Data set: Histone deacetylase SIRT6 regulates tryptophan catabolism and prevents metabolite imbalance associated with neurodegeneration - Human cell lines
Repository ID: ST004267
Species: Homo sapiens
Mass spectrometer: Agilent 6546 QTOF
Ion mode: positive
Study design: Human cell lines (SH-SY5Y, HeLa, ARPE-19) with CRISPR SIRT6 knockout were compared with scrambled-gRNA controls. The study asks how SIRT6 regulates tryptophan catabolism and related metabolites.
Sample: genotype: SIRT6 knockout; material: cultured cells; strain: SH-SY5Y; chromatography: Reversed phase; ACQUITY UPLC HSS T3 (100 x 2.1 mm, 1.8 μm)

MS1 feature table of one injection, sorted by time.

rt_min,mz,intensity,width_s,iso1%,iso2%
6.82,782.648,4.2e4,6,-,-
6.82,782.218,4.2e4,6,-,-
6.82,789.777,4.1e4,6,-,-
6.82,834.244,3.9e4,6,111,-
6.82,912.253,3.9e4,6,-,-
6.82,712.930,3.8e4,5,-,-
6.82,713.501,3.5e4,8,-,-
6.82,782.792,3.4e4,5,-,-
6.82,552.171,3.4e4,5,-,-
6.82,717.923,3.3e4,5,-,-
6.82,641.699,3.2e4,5,-,-
6.82,717.493,3.1e4,6,-,-
6.82,715.498,3.1e4,8,-,-
6.82,715.355,2.9e4,6,-,-
6.82,715.211,2.8e4,6,-,-
6.82,612.821,2.8e4,5,-,-
6.82,963.109,2.6e4,5,-,-
6.82,700.509,2.5e4,5,-,-
6.82,715.642,2.4e4,8,-,-
6.82,718.066,2.3e4,5,-,-
6.82,552.841,2.2e4,5,-,-
6.82,972.776,2.1e4,5,-,-
6.82,921.071,2.1e4,5,-,-
6.82,790.493,2.0e4,5,-,-
6.82,836.741,2.0e4,10,-,-
6.82,844.581,2.0e4,6,-,-
6.82,844.413,1.9e4,5,-,-
6.82,717.350,1.9e4,5,-,-
6.82,839.077,1.8e4,5,-,-
6.82,972.609,1.8e4,5,92,-
6.82,963.277,1.7e4,5,-,-
6.82,916.416,1.7e4,5,-,-
6.84,344.181,9.8e4,6,-,-
6.84,102.091,7.0e4,5,-,-
6.84,295.165,6.9e4,5,-,-
6.84,790.065,5.5e4,8,-,-
6.84,464.127,5.5e4,5,-,-
6.84,700.080,5.1e4,8,-,-
6.84,441.233,4.5e4,8,-,-
6.84,700.224,4.5e4,8,-,-
6.84,816.592,4.0e4,5,75,-
6.84,699.938,3.5e4,6,-,-
6.84,700.366,3.0e4,5,-,-
6.84,816.425,2.9e4,5,121,-
6.84,366.163,2.4e4,8,-,-
6.84,980.113,2.2e4,5,-,-
6.84,228.662,2.2e4,10,-,-
6.84,715.785,2.0e4,5,-,-
6.86,223.141,9.4e4,4,-,-
6.86,201.159,9.3e4,5,-,-
6.86,542.244,4.8e4,6,-,-
6.86,860.178,4.6e4,6,-,-
6.86,860.035,4.2e4,8,-,-
6.86,841.415,4.0e4,5,77,-
6.86,859.892,3.7e4,9,-,-
6.86,841.248,3.2e4,5,117,-
6.86,860.322,3.2e4,6,-,-
6.86,859.750,3.2e4,10,-,-
6.86,860.465,2.9e4,5,-,-
6.86,677.495,2.5e4,5,-,-
6.86,752.531,2.0e4,5,-,-
6.86,859.605,1.9e4,10,-,-
6.86,860.607,1.9e4,5,-,-
6.86,752.657,1.8e4,5,-,-
6.88,265.154,7.2e4,5,-,-
6.88,300.192,5.5e4,5,-,-
6.88,514.249,3.0e4,10,68,-
6.88,338.134,2.9e4,6,-,-
6.90,729.232,7.8e4,6,-,-
6.90,729.375,7.4e4,6,-,-
6.90,158.117,6.7e4,6,-,-
6.90,729.519,6.4e4,5,-,-
6.90,850.435,5.3e4,5,126,-
6.90,729.662,3.7e4,5,-,-
6.90,713.643,3.0e4,13,-,-
6.90,343.197,2.9e4,15,-,-
6.90,729.805,2.4e4,5,-,-
6.90,728.944,2.4e4,5,-,-
6.90,863.173,2.3e4,11,-,-
6.90,826.425,2.0e4,5,140,-
6.90,711.933,1.7e4,9,-,-
6.92,908.093,9.8e4,6,55,-
6.92,549.733,9.2e4,6,-,-
6.92,992.107,9.0e4,6,-,-
6.92,996.904,7.7e4,10,-,-
6.92,827.257,7.6e4,5,94,-
6.92,907.926,7.4e4,6,140,-
6.92,997.104,6.9e4,8,-,-
6.92,908.427,6.6e4,9,-,-
6.92,850.602,6.5e4,6,82,-
6.92,709.221,6.5e4,5,-,-
6.92,709.508,6.5e4,5,-,-
6.92,549.176,6.1e4,6,-,-
6.92,827.090,6.1e4,5,136,-
6.92,549.845,6.1e4,5,-,-
6.92,786.069,6.0e4,6,-,-
6.92,709.364,5.9e4,5,-,-
6.92,997.304,5.5e4,6,-,-
6.92,401.202,5.5e4,5,-,-
6.92,729.089,5.4e4,5,-,-
6.92,786.212,5.3e4,6,-,-
6.92,996.703,5.3e4,10,-,-
6.92,728.211,5.1e4,6,-,-
6.92,832.748,4.7e4,8,-,-
6.92,778.509,4.5e4,6,-,-
6.92,709.079,4.5e4,5,-,-
6.92,778.652,4.5e4,6,-,-
6.92,786.354,4.3e4,6,-,-
6.92,785.925,4.0e4,6,-,-
6.92,916.745,4.0e4,8,139,-
6.92,410.155,4.0e4,4,-,-
6.92,863.317,3.9e4,10,-,-
6.92,728.043,3.8e4,6,58,-
6.92,713.785,3.8e4,9,-,-
6.92,711.503,3.7e4,6,-,-
6.92,829.919,3.6e4,6,85,-
6.92,832.916,3.6e4,10,-,-
6.92,908.758,3.6e4,8,-,-
6.92,907.759,3.5e4,6,-,-
6.92,778.796,3.4e4,6,-,-
6.92,999.099,3.4e4,13,-,-
6.92,711.647,3.2e4,5,-,-
6.92,833.083,3.1e4,10,-,-
6.92,995.702,3.0e4,5,-,-
6.92,713.929,3.0e4,10,-,-
6.92,786.498,3.0e4,6,-,-
6.92,778.367,2.9e4,6,-,-
6.92,714.072,2.9e4,8,-,-
6.92,996.503,2.8e4,8,-,-
6.92,839.921,2.8e4,6,80,-
6.92,831.088,2.6e4,13,-,-
6.92,999.297,2.5e4,8,-,-
6.92,829.753,2.3e4,10,167,-
6.92,778.939,2.3e4,5,-,-
6.92,840.089,2.3e4,11,81,-
6.92,714.215,2.2e4,8,-,-
6.92,711.361,2.2e4,9,-,-
6.92,711.789,2.2e4,5,-,-
6.92,916.580,2.1e4,10,242,-
6.92,638.204,2.0e4,5,-,-
6.92,996.103,2.0e4,5,-,-
6.92,873.652,2.0e4,5,-,-
6.92,833.251,2.0e4,9,-,-
6.92,720.220,1.9e4,6,-,-
6.92,714.360,1.8e4,6,-,-
6.94,330.202,1.3e5,5,-,-
6.94,863.461,9.3e4,9,-,-
6.94,672.251,5.8e4,8,67,-
6.94,200.035,4.5e4,5,-,-
6.94,755.655,4.4e4,8,-,-
6.94,672.029,3.6e4,8,156,-
6.94,624.324,2.2e4,5,-,-
6.94,671.917,2.1e4,5,-,-
6.94,727.875,2.1e4,5,-,-
6.96,364.702,1.1e5,6,46,-
6.96,755.906,1.1e5,8,137,-
6.96,728.393,8.6e4,5,41,-
6.96,755.781,7.9e4,8,64,43
6.96,756.656,7.5e4,8,54,-
6.96,672.140,4.9e4,8,95,-
6.96,868.463,2.3e4,10,-,-
6.96,868.747,2.2e4,13,-,-
6.96,389.178,2.1e4,5,-,-
6.96,487.239,1.9e4,6,-,-
6.98,758.158,3.4e4,5,-,-
6.98,868.889,2.5e4,13,-,-
6.98,900.441,2.4e4,5,-,-
6.98,868.602,2.0e4,13,-,-
7.01,451.229,4.6e4,5,-,-
7.01,757.907,4.0e4,5,-,-
7.01,758.034,3.5e4,5,48,-
7.01,758.771,3.5e4,5,-,-
7.01,868.039,2.8e4,10,-,-
7.01,237.649,2.5e4,6,-,-
7.01,758.283,2.3e4,5,-,-
7.01,393.212,2.2e4,5,-,-
7.01,848.421,2.1e4,6,-,-
7.01,868.179,2.1e4,13,-,-
7.01,848.295,1.9e4,6,-,-
7.01,848.169,1.8e4,8,-,-
7.01,835.594,1.7e4,5,-,-
7.01,848.546,1.7e4,5,-,-
7.01,169.058,1.6e4,145,-,-
7.03,158.154,1.1e5,5,-,-
7.03,358.197,6.3e4,6,-,-
7.03,758.971,4.0e4,5,-,-
7.03,759.169,3.9e4,6,-,-
7.03,869.031,3.8e4,11,-,-
7.03,288.191,3.8e4,5,-,-
7.03,948.461,3.0e4,5,-,-
7.03,948.212,2.5e4,5,90,-
7.03,759.370,2.3e4,5,-,-
7.03,156.042,2.2e4,10,-,-
7.03,913.042,1.9e4,10,-,-
7.05,140.068,1.4e5,11,7,-
7.05,327.201,7.8e4,5,-,-
7.05,869.175,7.2e4,10,-,-
7.05,317.110,6.6e4,4,-,-
7.05,365.156,5.3e4,5,-,-
7.05,913.330,3.6e4,10,31,-
7.05,913.186,2.7e4,10,76,-
7.05,340.465,2.2e4,6,-,-
7.05,308.103,1.7e4,6,-,-
7.07,869.319,1.2e5,9,-,-
7.07,175.034,1.2e5,8,-,-
7.07,244.061,1.2e5,5,-,-
7.07,760.905,5.2e4,6,-,-
7.07,913.616,4.3e4,10,-,-
7.07,690.976,3.9e4,8,-,-
7.07,913.473,3.9e4,9,27,-
7.07,913.760,3.5e4,10,-,-
7.07,913.902,3.0e4,10,-,-
7.07,914.045,2.6e4,8,-,-
7.07,153.052,2.5e4,8,-,-
7.07,267.042,2.2e4,8,-,-
7.07,760.779,1.8e4,9,-,-
7.07,875.177,1.6e4,9,-,-
7.09,366.163,1.2e5,6,19,-
7.09,276.084,9.7e4,5,-,-
7.09,761.031,9.0e4,8,58,-
7.09,761.908,8.5e4,6,-,-
7.09,344.181,7.3e4,6,24,-
7.09,289.139,4.4e4,5,-,-
7.09,311.121,3.7e4,5,-,-
7.09,326.207,2.9e4,9,-,-
7.09,195.062,2.7e4,5,-,-
7.09,874.893,2.5e4,11,-,-
7.09,753.661,2.4e4,8,-,-
7.09,459.208,2.3e4,5,-,-
7.09,753.805,2.1e4,9,-,-
7.09,879.104,2.0e4,8,93,-
7.09,285.098,1.9e4,41,-,-
7.09,893.042,1.7e4,5,-,-
7.09,950.308,1.6e4,5,-,-
7.09,950.166,1.6e4,5,-,-
7.11,479.093,7.7e4,5,-,-
7.11,494.258,3.1e4,4,-,-
7.11,192.174,2.1e4,4,-,-
7.11,873.038,2.1e4,10,-,-
7.11,190.089,1.8e4,5,-,-
7.11,753.948,1.6e4,8,-,-
7.13,172.097,4.8e4,6,-,-
7.13,237.089,4.6e4,5,-,-
7.13,292.129,4.3e4,5,-,-
7.13,415.218,3.6e4,10,-,-
7.13,185.078,3.6e4,6,-,-
7.13,875.034,2.3e4,11,-,-
7.15,295.165,5.6e4,6,-,-
7.15,363.248,4.9e4,5,-,-
7.15,246.390,4.9e4,5,-,-
7.15,187.096,4.9e4,6,-,-
7.15,873.183,4.2e4,9,-,-
7.15,356.204,3.9e4,5,-,-
7.15,590.229,3.3e4,5,-,-
7.15,492.211,3.0e4,5,-,-
7.15,711.402,2.8e4,5,-,-
7.15,246.406,2.7e4,5,-,-
7.15,246.374,2.6e4,5,-,-
7.15,246.426,2.5e4,5,-,-
7.15,486.290,1.8e4,11,-,-
7.17,873.758,1.3e5,8,24,-
7.17,873.900,1.2e5,8,-,-
7.17,873.615,1.2e5,8,34,-
7.17,258.112,1.2e5,6,22,-
7.17,873.472,1.1e5,8,48,-
7.17,874.043,1.1e5,8,-,-
7.17,874.183,7.9e4,11,-,-
7.17,873.328,7.2e4,9,-,-
7.17,363.162,6.6e4,5,-,-
7.17,874.325,6.4e4,13,-,-
7.17,515.218,6.0e4,9,-,-
7.17,465.200,2.7e4,5,-,-
7.17,701.818,2.6e4,5,65,-
7.17,769.896,2.6e4,5,80,-
7.17,764.539,2.0e4,6,78,-
7.17,764.664,1.9e4,8,68,-
7.17,500.270,1.9e4,5,-,-
7.17,764.788,1.8e4,8,-,-
7.17,588.250,1.8e4,8,-,-
7.17,764.413,1.6e4,6,100,-
7.17,358.206,1.6e4,5,-,-
7.19,178.061,9.5e4,6,-,-
7.19,333.155,5.8e4,5,-,-
7.19,144.102,4.1e4,6,-,-
7.19,319.139,3.2e4,5,-,-
7.19,405.184,2.0e4,5,-,-
7.19,473.223,2.0e4,14,-,-
7.21,773.330,1.0e5,5,40,-
7.21,360.212,7.7e4,6,-,-
7.21,409.205,5.7e4,5,-,-
7.21,545.328,5.3e4,4,-,-
7.21,320.590,5.1e4,5,36,-
7.21,795.311,4.7e4,5,-,-
7.21,259.115,4.4e4,6,-,-
7.21,366.691,3.5e4,5,-,-
7.21,433.204,3.3e4,6,-,-
7.21,387.223,3.2e4,5,-,-
7.21,354.238,2.0e4,8,-,-
7.21,411.259,1.8e4,5,-,-
7.24,441.233,1.4e5,6,24,-
7.24,361.124,8.1e4,10,21,-
7.24,208.133,7.3e4,5,-,-
7.24,252.207,7.2e4,5,-,-
7.24,59.049,3.7e4,6,-,-
7.24,252.123,3.4e4,5,-,-
7.24,187.073,3.4e4,5,-,-
7.24,117.091,3.2e4,5,-,-
7.24,182.064,2.8e4,10,-,-
7.24,301.975,1.9e4,128,-,-
7.24,174.112,1.7e4,11,-,-
7.24,213.110,1.7e4,11,-,-
7.26,73.065,6.8e4,6,-,-
7.26,166.144,4.2e4,5,-,-
7.26,160.133,3.8e4,5,-,-
7.26,131.106,3.5e4,6,-,-
7.26,661.266,3.3e4,5,-,-
7.26,118.094,3.2e4,31,-,-
7.26,607.238,3.0e4,5,-,-
7.26,683.325,2.2e4,4,-,-
7.26,332.181,1.9e4,8,-,-
7.26,607.921,1.9e4,137,-,-
7.28,265.154,9.4e4,5,21,-
7.28,371.227,6.3e4,6,20,-
7.28,261.144,5.3e4,5,-,-
7.28,409.183,4.0e4,8,26,-
7.28,283.126,3.7e4,5,-,-
7.28,378.168,3.1e4,8,-,-
7.28,474.255,2.9e4,6,-,-
7.28,318.165,2.9e4,6,-,-
7.28,288.191,2.7e4,5,-,-
7.28,340.147,2.6e4,6,-,-
7.28,150.127,1.9e4,18,-,-
7.30,174.022,1.3e5,8,-,-
7.30,452.242,7.1e4,6,44,-
7.30,223.094,5.3e4,6,-,-
7.30,288.123,3.9e4,5,-,-
7.30,328.222,3.7e4,6,-,-
7.30,183.101,3.4e4,5,-,-
7.30,289.139,2.9e4,5,-,-
7.30,235.670,2.9e4,9,-,-
7.30,136.112,2.3e4,6,-,-
7.30,218.138,2.2e4,9,-,-
7.32,421.174,1.1e5,5,22,-
7.32,383.228,1.0e5,9,24,-
7.32,301.474,7.9e4,152,-,-
7.32,502.261,2.1e4,5,-,-
7.32,502.512,1.9e4,5,-,-
7.32,233.128,1.8e4,10,-,-
7.34,455.159,1.1e5,6,21,-
7.34,422.158,6.4e4,5,27,-
7.34,493.195,6.1e4,9,-,-
7.34,225.073,4.6e4,5,-,-
7.34,404.148,3.6e4,5,-,-
7.34,350.169,2.3e4,8,-,-
7.34,426.130,2.2e4,5,-,-
7.34,392.181,1.9e4,9,-,-
7.36,334.139,1.3e5,5,20,-
7.36,320.124,1.2e5,6,24,-
7.36,190.089,5.1e4,5,-,-
7.36,253.115,4.6e4,5,-,-
7.36,462.183,4.0e4,5,-,-
7.36,297.127,2.6e4,5,-,-
7.36,446.260,1.9e4,6,-,-
7.36,368.179,1.6e4,5,-,-
7.38,923.358,3.4e4,5,-,-
7.38,367.201,3.2e4,5,-,-
7.38,512.270,2.6e4,10,33,-
7.40,407.188,6.6e4,6,-,-
7.40,144.174,5.0e4,5,-,-
7.40,321.987,4.8e4,132,22,-
7.40,73.065,4.3e4,5,-,-
7.40,477.230,3.3e4,8,33,-
7.40,280.960,3.2e4,154,-,-
7.40,320.160,2.6e4,8,-,-
7.40,192.067,2.2e4,10,-,-
7.40,171.108,2.2e4,6,-,-
7.40,402.233,2.0e4,6,-,-
7.42,267.113,1.1e5,5,-,-
7.42,378.215,6.3e4,5,41,17
7.42,455.249,6.0e4,8,26,-
7.42,261.144,5.9e4,5,-,-
7.42,283.126,5.2e4,5,-,-
7.42,625.280,4.8e4,5,64,-
7.42,292.102,2.7e4,6,-,-
7.42,457.264,2.7e4,16,29,-
7.42,193.143,1.9e4,10,-,-
7.42,217.154,1.9e4,5,-,-
7.42,115.075,1.8e4,8,-,-
7.42,293.184,1.7e4,5,-,-
7.44,215.125,1.4e5,11,12,-
7.44,488.307,4.5e4,5,-,-
7.44,816.397,2.2e4,5,-,-
7.44,211.107,2.0e4,5,-,-
7.44,408.228,1.8e4,5,-,-
7.44,110.020,1.6e4,144,-,-
7.47,399.127,8.3e4,5,-,-
7.47,257.114,6.0e4,5,-,-
7.47,415.253,5.6e4,5,-,-
7.47,357.705,4.9e4,5,41,-
7.47,404.196,3.1e4,5,-,-
